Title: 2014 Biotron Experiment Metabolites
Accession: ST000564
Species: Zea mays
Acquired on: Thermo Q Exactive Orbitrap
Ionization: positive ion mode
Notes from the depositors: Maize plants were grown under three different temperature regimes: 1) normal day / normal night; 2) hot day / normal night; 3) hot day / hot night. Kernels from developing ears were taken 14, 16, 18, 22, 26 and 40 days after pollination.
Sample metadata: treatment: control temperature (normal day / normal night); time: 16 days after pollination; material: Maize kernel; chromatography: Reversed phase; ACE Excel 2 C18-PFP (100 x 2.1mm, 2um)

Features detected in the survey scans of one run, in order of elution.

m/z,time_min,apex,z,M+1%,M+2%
332.0544,7.87,9.6e4,-,-,-
310.5917,7.87,8.7e4,-,-,-
130.0653,7.87,1.2e6,1,9,-
277.5510,7.87,8.6e5,2,23,-
519.1510,7.87,5.9e5,2,57,-
298.0649,7.87,5.2e5,2,31,-
500.1766,7.87,4.4e5,1,24,-
584.1279,7.87,2.3e5,1,25,-
639.2383,7.87,2.0e5,1,26,-
438.1229,7.87,1.9e5,2,63,-
299.0646,7.87,1.7e5,2,42,-
538.1337,7.87,1.5e5,1,24,-
544.1412,7.87,1.2e5,1,24,-
527.1356,7.87,9.7e4,-,-,-
299.0838,7.87,9.5e4,2,37,-
292.0750,7.88,1.1e5,-,-,-
320.1129,7.88,9.5e4,-,-,-
590.1465,7.88,9.3e4,-,-,-
385.1102,7.90,2.5e5,1,15,-
201.0758,7.90,1.7e5,-,-,-
221.5549,7.90,1.6e5,2,20,-
504.1442,7.91,1.1e5,2,42,-
492.1471,7.91,7.9e5,1,23,6
487.1932,7.91,3.9e5,1,23,-
470.1654,7.91,3.2e5,1,27,-
90.5073,7.91,1.4e5,-,-,-
242.0680,7.91,1.2e5,-,-,-
254.5597,7.92,1.3e6,2,22,-
283.0591,7.92,1.3e5,-,-,-
275.0731,7.93,2.9e5,-,-,-
180.1021,7.94,4.2e5,1,12,-
275.5748,7.94,1.1e5,-,-,-
287.1365,7.95,9.1e5,1,14,-
432.2802,7.96,1.9e5,1,21,-
73.5324,7.96,1.6e5,-,-,-
193.5368,7.96,1.1e5,-,-,-
89.5072,7.97,1.0e6,-,-,-
437.2362,7.97,1.9e5,1,22,-
329.0743,7.97,9.4e4,-,-,-
91.0282,7.98,6.5e5,-,-,-
192.0659,7.98,2.5e5,1,16,-
307.0924,7.98,2.2e5,-,-,-
217.0496,7.98,1.9e5,2,22,-
114.0739,7.98,1.1e5,-,-,-
141.0443,7.98,1.1e5,-,-,-
376.0997,7.98,6.8e5,1,17,-
295.5864,7.98,9.2e4,-,-,-
198.1065,8.00,1.5e6,1,7,-
149.1174,8.00,9.5e5,1,8,-
194.1754,8.00,2.8e5,1,11,-
158.0968,8.00,2.2e5,-,-,-
70.0132,8.01,3.7e5,-,-,-
166.1439,8.01,1.5e5,-,-,-
73.5324,8.01,1.5e5,-,-,-
180.0703,8.01,1.1e5,-,-,-
195.0879,8.01,9.7e4,-,-,-
91.0281,8.01,6.5e5,-,-,-
173.5392,8.02,2.2e5,2,19,-
190.0501,8.03,3.7e5,1,12,-
156.5452,8.03,2.3e5,-,-,-
102.0620,8.03,2.2e5,-,-,-
287.0337,8.03,1.1e5,-,-,-
252.0244,8.03,1.0e5,-,-,-
91.0251,8.03,1.0e5,-,-,-
211.1329,8.03,8.9e4,-,-,-
230.0423,8.03,9.5e5,1,12,-
172.5201,8.03,5.4e5,2,15,-
162.0551,8.03,3.7e5,1,9,-
70.0132,8.03,3.5e5,-,-,-
123.0408,8.03,1.7e5,-,-,-
82.0229,8.04,3.2e5,-,-,-
247.5470,8.04,1.1e5,-,-,-
216.1386,8.05,3.4e5,1,16,-
144.0206,8.05,1.2e5,-,-,-
90.5074,8.05,1.4e5,-,-,-
104.5325,8.05,1.4e5,-,-,-
112.5201,8.05,9.3e4,-,-,-
91.0281,8.06,6.6e5,-,-,-
130.1593,8.06,8.9e5,-,-,-
151.0356,8.07,4.0e5,-,-,-
283.1517,8.07,1.2e5,-,-,-
110.5223,8.09,9.7e5,-,-,-
476.3073,8.10,1.7e5,1,28,-
481.2624,8.10,1.6e5,1,17,-
153.0911,8.10,9.9e4,-,-,-
70.0132,8.11,3.9e5,-,-,-
177.0546,8.11,2.0e5,-,-,-
99.0145,8.11,1.7e5,-,-,-
255.9443,8.11,8.7e4,-,-,-
245.0625,8.13,2.0e5,2,25,-
195.0654,8.13,1.1e5,-,-,-
91.0281,8.13,5.7e5,-,-,-
334.0955,8.13,1.0e5,-,-,-
73.5324,8.14,1.8e5,-,-,-
369.1177,8.14,1.5e5,-,-,-
91.0251,8.15,1.2e5,-,-,-
283.0591,8.15,1.2e6,2,28,-
277.0694,8.15,2.0e5,-,-,-
262.5459,8.15,1.8e5,2,34,-
263.5653,8.15,1.6e5,2,29,-
285.0568,8.15,1.1e5,-,-,-
303.5487,8.15,9.5e4,-,-,-
489.1394,8.16,8.8e5,2,44,-
267.0847,8.16,6.4e5,2,34,-
380.1340,8.16,4.8e5,1,21,-
254.5597,8.16,4.2e5,2,22,-
961.3064,8.16,4.0e5,1,51,14
554.1188,8.16,2.7e5,1,23,-
284.0598,8.16,2.7e5,2,28,-
609.2264,8.16,2.5e5,1,31,-
508.1223,8.16,2.3e5,1,25,-
176.0707,8.16,2.2e5,-,-,-
113.0363,8.16,2.0e5,-,-,-
434.1444,8.16,1.2e5,-,-,-
560.1354,8.16,1.0e5,1,36,-
497.1251,8.16,9.3e4,2,53,-
295.5863,8.16,8.5e5,2,29,-
284.0780,8.16,1.9e5,-,-,-
303.5726,8.16,1.7e5,2,23,-
469.1586,8.16,1.3e5,-,-,-
90.5074,8.16,1.2e5,-,-,-
514.1305,8.17,9.9e4,-,-,-
354.1179,8.18,1.9e5,1,18,-
517.2029,8.19,7.1e5,1,25,5
500.1765,8.19,3.6e5,1,26,-
504.1443,8.19,3.2e5,2,44,-
290.0786,8.19,1.4e6,2,26,-
269.5653,8.19,1.3e6,2,26,-
277.5512,8.20,2.0e5,2,33,-
261.5765,8.20,1.7e5,2,34,-
217.0496,8.20,1.5e5,2,24,-
130.0653,8.20,1.0e6,1,8,-
196.0608,8.20,2.8e5,-,-,-
320.1130,8.20,2.3e5,1,18,-
219.0470,8.20,2.1e5,-,-,-
298.0649,8.20,1.7e5,2,41,-
438.1230,8.20,9.1e4,-,-,-
178.0499,8.21,2.6e5,-,-,-
380.0953,8.21,2.4e5,1,19,-
423.1173,8.21,1.8e5,2,39,-
520.3340,8.21,1.2e5,-,-,-
525.2892,8.21,9.4e4,-,-,-
209.0523,8.21,8.1e5,-,-,-
237.5517,8.21,2.0e5,2,26,-
217.0383,8.21,1.6e5,-,-,-
221.5768,8.21,1.3e5,2,36,-
399.1269,8.21,9.1e4,-,-,-
360.1058,8.23,9.3e5,1,20,-
91.0281,8.23,5.3e5,-,-,-
355.1504,8.23,2.4e5,1,18,-
422.0765,8.23,1.2e5,-,-,-
209.5539,8.23,1.6e5,-,-,-
90.5074,8.23,1.4e5,-,-,-
109.1018,8.23,1.3e5,-,-,-
127.1120,8.24,2.0e5,-,-,-
94.5462,8.24,3.1e5,-,-,-
123.0408,8.24,1.7e5,-,-,-
224.0555,8.24,1.2e5,-,-,-
73.5324,8.25,1.6e5,-,-,-
89.5073,8.25,1.1e6,-,-,-
269.1723,8.25,1.9e5,-,-,-
112.5201,8.25,8.8e4,-,-,-
70.0132,8.27,3.3e5,-,-,-
254.0681,8.28,1.4e5,-,-,-
207.0657,8.29,1.5e5,-,-,-
409.1104,8.29,4.6e5,1,21,-
225.0758,8.29,3.2e5,1,13,-
102.0068,8.29,2.3e5,-,-,-
194.5677,8.29,2.1e5,2,19,-
238.5524,8.29,1.3e5,-,-,-
215.0809,8.29,1.1e5,-,-,-
326.1807,8.29,9.2e4,-,-,-
233.5547,8.29,8.8e4,-,-,-
227.0446,8.30,1.2e6,2,19,-
247.5576,8.30,8.1e5,2,23,-
374.1083,8.30,6.9e5,1,17,-
218.0394,8.30,5.0e5,2,23,-
331.1366,8.30,1.7e5,-,-,-
469.0552,8.30,1.5e5,-,-,-
418.0731,8.30,1.1e5,-,-,-
197.5260,8.30,1.0e5,-,-,-
393.0816,8.30,9.8e4,-,-,-
166.0501,8.30,8.1e5,1,8,-
441.1109,8.30,2.9e5,2,34,-
219.0561,8.30,1.4e5,-,-,-
291.0291,8.30,1.4e5,-,-,-
145.0498,8.30,1.4e5,-,-,-
458.0606,8.30,9.6e4,-,-,-
254.5598,8.31,7.3e5,-,-,-
391.1353,8.31,2.5e5,1,25,-
99.0145,8.31,1.7e5,-,-,-
267.0848,8.31,1.6e5,2,47,-
508.1222,8.31,1.1e5,-,-,-
206.5315,8.31,1.0e5,-,-,-
102.0553,8.31,8.9e4,-,-,-
487.1934,8.32,1.1e6,1,29,4
380.1341,8.32,1.3e5,-,-,-
609.2267,8.32,1.2e5,1,34,-
263.5656,8.32,1.0e5,-,-,-
470.1656,8.32,1.6e6,1,25,5
283.0592,8.32,3.2e5,2,28,-
262.5460,8.32,2.4e5,1,18,-
489.1398,8.32,1.4e5,2,44,-
554.1193,8.32,1.3e5,-,-,-
91.0252,8.32,9.5e4,-,-,-
70.0132,8.33,3.3e5,-,-,-
255.0615,8.34,1.6e5,-,-,-
99.0144,8.34,1.7e5,-,-,-
104.5325,8.34,1.1e5,-,-,-
91.0252,8.34,9.6e4,-,-,-
170.1179,8.36,2.2e5,-,-,-
83.5176,8.36,1.3e5,-,-,-
203.1393,8.36,1.0e5,-,-,-
188.1283,8.36,1.6e5,-,-,-
91.0282,8.37,5.2e5,-,-,-
82.0229,8.37,3.0e5,-,-,-
282.0814,8.38,1.0e5,2,32,-
89.5072,8.38,1.1e6,-,-,-
238.1414,8.39,1.1e5,-,-,-
199.0601,8.40,7.7e5,1,10,-
334.1393,8.40,1.0e5,-,-,-
89.5072,8.41,1.1e6,-,-,-
221.0423,8.41,5.4e5,1,9,-
244.1183,8.41,4.5e5,1,13,-
99.0144,8.41,1.5e5,-,-,-
201.0759,8.41,1.4e5,-,-,-
156.0424,8.41,2.6e5,-,-,-
255.9443,8.41,9.1e4,-,-,-
130.5093,8.42,5.6e5,-,-,-
95.0446,8.42,4.4e5,-,-,-
70.0132,8.42,3.5e5,-,-,-
73.5324,8.42,1.8e5,-,-,-
83.5176,8.42,1.2e5,-,-,-
94.5462,8.43,3.4e5,-,-,-
89.5072,8.43,1.2e6,-,-,-
82.0228,8.43,3.7e5,-,-,-
123.5455,8.44,1.0e5,-,-,-
83.5175,8.45,1.3e5,-,-,-
113.0172,8.47,1.9e5,-,-,-
99.0145,8.47,1.7e5,-,-,-
91.0282,8.48,5.8e5,-,-,-
72.0817,8.48,3.5e5,-,-,-
218.9845,8.48,2.9e5,-,-,-
74.0973,8.48,1.5e5,-,-,-
89.5072,8.49,1.1e6,-,-,-
195.9938,8.49,3.0e5,-,-,-
102.0620,8.49,2.7e5,-,-,-
73.5324,8.49,1.6e5,-,-,-
70.0132,8.50,3.3e5,-,-,-
91.0282,8.51,6.1e5,-,-,-
210.0893,8.51,1.1e5,-,-,-
102.0559,8.51,9.3e4,-,-,-
102.0067,8.52,2.6e5,-,-,-
102.0610,8.52,2.2e5,-,-,-
102.0129,8.52,1.0e5,-,-,-
194.1153,8.52,1.6e6,1,8,-
83.5176,8.52,1.4e5,-,-,-
235.0940,8.52,1.3e5,-,-,-
146.5705,8.52,9.4e4,-,-,-
273.1673,8.53,1.6e5,-,-,-
91.0251,8.54,1.2e5,-,-,-
172.1334,8.55,1.0e6,1,9,-
304.1293,8.55,1.7e5,-,-,-
90.5074,8.55,1.4e5,-,-,-
165.5421,8.55,4.9e5,-,-,-
312.0653,8.55,1.6e5,-,-,-
165.5229,8.55,8.7e4,-,-,-
231.5523,8.56,4.2e5,2,26,-
136.0230,8.56,2.1e5,-,-,-
158.5330,8.56,1.2e5,-,-,-
254.0405,8.56,1.2e5,-,-,-
219.0262,8.56,1.1e5,-,-,-
211.0392,8.56,1.1e5,-,-,-
287.0115,8.56,1.0e5,-,-,-
146.0602,8.56,1.2e6,1,11,-
174.0554,8.56,1.2e6,1,11,-
164.5228,8.56,9.4e5,2,13,-
214.0476,8.56,4.9e5,1,12,-
148.5478,8.56,4.6e5,-,-,-
217.1914,8.56,2.4e5,1,14,-
236.0294,8.56,2.3e5,-,-,-
226.5469,8.56,1.3e5,-,-,-
155.1069,8.56,1.3e5,-,-,-
212.1257,8.56,1.2e5,-,-,-
271.0391,8.57,2.6e5,1,14,-
256.0360,8.57,1.2e5,-,-,-
89.5072,8.59,9.9e5,-,-,-
104.5325,8.59,1.4e5,-,-,-
209.0522,8.60,1.6e5,2,22,-
522.1585,8.60,1.2e5,1,28,-
320.1132,8.61,4.3e5,1,16,-
199.0601,8.61,3.2e5,1,11,-
244.1183,8.61,1.9e5,-,-,-
221.0423,8.61,1.7e5,-,-,-
269.5654,8.61,2.1e5,2,27,-
229.1410,8.62,2.0e5,-,-,-
70.0132,8.64,3.2e5,-,-,-
82.0198,8.64,8.9e4,-,-,-
102.0065,8.66,2.6e5,-,-,-
83.5176,8.66,1.3e5,-,-,-
110.5224,8.66,1.0e6,-,-,-
73.5324,8.66,1.6e5,-,-,-
102.0557,8.66,1.0e5,-,-,-
212.1185,8.67,3.0e5,-,-,-
89.5072,8.68,1.2e6,-,-,-
99.0559,8.68,7.4e5,-,-,-
102.0232,8.68,2.7e5,-,-,-
148.0521,8.68,2.6e5,-,-,-
83.5175,8.68,1.3e5,-,-,-
168.5654,8.68,1.1e5,-,-,-
112.5202,8.68,9.8e4,-,-,-
138.4954,8.68,1.2e5,-,-,-
360.1054,8.68,9.1e4,-,-,-
241.0949,8.68,9.0e4,-,-,-
229.5656,8.69,1.7e5,2,26,-
176.0707,8.69,1.1e5,-,-,-
152.9472,8.69,1.2e5,-,-,-
219.1130,8.70,2.3e5,1,20,-
70.0132,8.70,3.2e5,-,-,-
73.5324,8.70,1.4e5,-,-,-
102.0457,8.71,2.9e5,-,-,-
369.1177,8.71,1.2e5,-,-,-
128.1074,8.71,1.1e5,-,-,-
193.0866,8.71,1.1e5,-,-,-
409.1106,8.72,1.8e5,1,24,-
404.1545,8.72,1.7e5,1,17,-
171.0058,8.72,1.6e5,-,-,-
139.0182,8.73,8.9e5,-,-,-
233.5545,8.73,3.7e5,2,20,-
83.5176,8.73,1.2e5,-,-,-
70.0132,8.73,3.1e5,-,-,-
102.0133,8.73,1.1e5,-,-,-
267.1564,8.75,2.9e5,-,-,-
89.5073,8.76,1.1e6,-,-,-
204.1057,8.76,1.6e5,-,-,-
148.0344,8.76,9.3e4,-,-,-
163.0459,8.77,2.4e5,-,-,-
73.5324,8.77,1.7e5,-,-,-
146.4997,8.78,9.2e4,-,-,-
111.5372,8.78,3.4e5,-,-,-
91.0282,8.79,5.9e5,-,-,-
168.0162,8.80,3.3e5,-,-,-
276.9889,8.80,1.1e5,-,-,-
82.0229,8.81,3.6e5,-,-,-
102.0232,8.81,2.5e5,-,-,-
70.0132,8.82,3.4e5,-,-,-
73.5324,8.82,1.4e5,-,-,-
90.0089,8.82,9.0e4,-,-,-
102.0456,8.82,2.3e5,-,-,-
167.0833,8.84,1.5e6,-,-,-
559.1561,8.84,2.2e5,-,-,-
155.5049,8.84,1.4e5,-,-,-
236.1258,8.84,1.3e5,-,-,-
191.1158,8.84,1.3e5,-,-,-
241.1047,8.84,9.8e4,-,-,-
139.0523,8.84,8.8e4,-,-,-
291.0975,8.84,2.2e5,1,18,-
189.0652,8.85,2.0e5,-,-,-
73.5323,8.85,1.5e5,-,-,-
212.1412,8.85,1.1e5,-,-,-
168.0868,8.86,8.8e4,-,-,-
89.5072,8.86,1.1e6,-,-,-
110.5191,8.87,1.6e5,-,-,-
206.0527,8.87,9.6e4,-,-,-
112.5202,8.87,9.2e4,-,-,-
82.0198,8.88,8.7e4,-,-,-
70.0131,8.89,3.1e5,-,-,-
102.0625,8.90,2.3e5,-,-,-
104.5325,8.90,1.6e5,-,-,-
91.0282,8.91,5.6e5,-,-,-
73.5324,8.91,1.5e5,-,-,-
160.5680,8.91,9.4e4,-,-,-
107.0709,8.91,3.8e5,-,-,-
208.1908,8.91,1.7e5,-,-,-
89.0605,8.91,1.2e5,-,-,-
142.0703,8.92,5.3e5,-,-,-
70.0131,8.92,3.2e5,-,-,-
90.5074,8.92,1.6e5,-,-,-
142.1228,8.92,1.0e5,-,-,-
130.0865,8.92,9.8e4,-,-,-
89.5072,8.92,1.2e6,-,-,-
180.1597,8.92,1.7e5,-,-,-
102.0232,8.93,2.3e5,-,-,-
319.5679,8.94,2.2e5,2,31,-
110.5224,8.96,1.1e6,-,-,-
188.1646,8.96,8.8e4,-,-,-
222.0761,8.96,1.2e6,1,13,-
244.0578,8.96,9.6e5,1,11,-
102.0457,8.96,2.7e5,-,-,-
192.0553,8.96,2.5e5,2,22,-
140.0547,8.96,1.5e5,-,-,-
90.5074,8.96,1.5e5,-,-,-
179.5281,8.96,1.0e5,-,-,-
91.0252,8.96,8.9e4,-,-,-
89.5072,8.97,1.2e6,-,-,-
83.5176,8.97,1.5e5,-,-,-
171.5418,8.97,3.3e5,-,-,-
82.0229,8.98,3.7e5,-,-,-
70.0132,8.98,3.0e5,-,-,-
102.0560,8.98,1.2e5,-,-,-
